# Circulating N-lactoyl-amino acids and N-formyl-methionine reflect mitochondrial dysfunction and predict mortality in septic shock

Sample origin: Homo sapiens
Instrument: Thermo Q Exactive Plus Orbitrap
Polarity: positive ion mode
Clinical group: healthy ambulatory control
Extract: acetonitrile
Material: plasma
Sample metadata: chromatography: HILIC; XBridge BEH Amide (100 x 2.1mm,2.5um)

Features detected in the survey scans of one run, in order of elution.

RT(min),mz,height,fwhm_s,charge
5.78,617.499,2.7e5,6,-
5.78,657.979,2.7e5,9,-
5.78,269.987,2.2e5,10,-
5.78,505.473,2.1e5,7,-
5.78,763.943,2.1e5,7,-
5.78,524.953,1.6e5,7,-
5.79,418.988,9.1e5,18,-
5.79,147.022,8.4e5,36,-
5.79,336.986,8.3e5,22,-
5.79,75.444,8.2e5,16,-
5.79,896.002,7.0e5,8,2
5.79,960.964,6.1e5,16,-
5.79,500.991,5.3e5,20,-
5.79,867.482,5.2e5,11,-
5.79,575.976,5.1e5,9,-
5.79,989.985,3.8e5,13,-
5.79,587.957,3.2e5,11,-
5.79,747.000,3.0e5,13,-
5.79,884.520,2.7e5,8,-
5.79,739.983,2.3e5,8,-
5.79,879.966,2.2e5,6,-
5.79,108.249,1.8e5,30,-
5.79,96.329,1.6e5,13,-
5.81,854.999,8.5e5,11,-
5.81,691.495,8.2e5,9,2
5.81,720.015,8.2e5,9,-
5.81,744.477,7.3e5,9,-
5.81,732.497,6.9e5,16,-
5.81,937.003,6.6e5,8,-
5.81,802.019,6.3e5,15,2
5.81,785.479,6.0e5,9,-
5.81,814.499,5.2e5,10,-
5.81,826.481,4.6e5,17,2
5.81,855.503,4.2e5,8,-
5.81,78.107,3.9e5,8,-
5.81,720.516,3.2e5,10,-
5.81,761.517,3.2e5,7,-
5.81,679.514,3.1e5,11,-
5.81,843.521,3.0e5,9,-
5.81,292.977,2.8e5,7,-
5.81,517.990,2.6e5,33,-
5.81,751.962,2.5e5,9,-
5.81,804.943,2.1e5,6,-
5.81,169.980,1.4e5,9,-
5.83,907.983,9.3e5,9,1
5.83,622.976,5.2e5,11,-
5.83,908.483,4.5e5,9,-
5.83,104.986,3.9e5,15,-
5.83,949.485,3.1e5,9,-
5.83,669.960,2.6e5,7,-
5.83,937.502,2.5e5,14,-
5.83,186.979,2.4e5,9,-
5.83,715.958,2.4e5,6,-
5.83,638.513,2.0e5,8,-
5.85,638.012,6.9e5,10,-
5.85,105.005,4.4e5,16,-
5.85,978.004,4.2e5,13,-
5.85,884.021,4.0e5,14,-
5.85,486.488,3.6e5,14,-
5.85,966.023,3.5e5,6,-
5.87,681.017,9.1e5,15,-
5.87,229.155,5.9e5,7,-
5.87,269.026,4.6e5,11,-
5.87,104.984,4.2e5,9,-
5.87,244.954,4.2e5,17,-
5.87,251.137,4.1e5,6,-
5.87,84.556,3.9e5,13,-
5.87,105.008,3.5e5,16,-
5.87,186.981,3.3e5,29,-
5.87,815.000,2.9e5,14,-
5.87,756.959,2.7e5,11,-
5.87,436.012,2.5e5,17,-
5.87,498.969,2.2e5,16,-
5.87,289.017,2.2e5,5,-
5.87,990.487,2.2e5,11,-
5.87,728.958,1.8e5,6,-
5.89,611.013,9.2e5,5,2
5.89,529.010,8.7e5,5,-
5.89,207.014,8.4e5,6,-
5.89,581.992,8.3e5,6,1
5.89,847.064,8.2e5,6,-
5.89,789.022,8.2e5,6,-
5.89,652.015,7.1e5,6,2
5.89,540.991,7.1e5,6,-
5.89,459.031,7.0e5,6,-
5.89,693.016,6.4e5,5,-
5.89,541.034,6.3e5,6,-
5.89,663.996,5.9e5,7,1
5.89,432.973,5.5e5,18,-
5.89,605.099,5.2e5,6,-
5.89,622.996,5.0e5,5,-
5.89,371.020,4.7e5,5,-
5.89,745.998,4.7e5,5,-
5.89,593.973,4.1e5,7,-
5.89,123.053,3.7e5,7,-
5.89,570.514,3.6e5,6,-
5.89,499.989,3.6e5,6,-
5.89,675.976,3.6e5,6,-
5.89,135.003,3.5e5,25,-
5.89,634.974,3.3e5,5,-
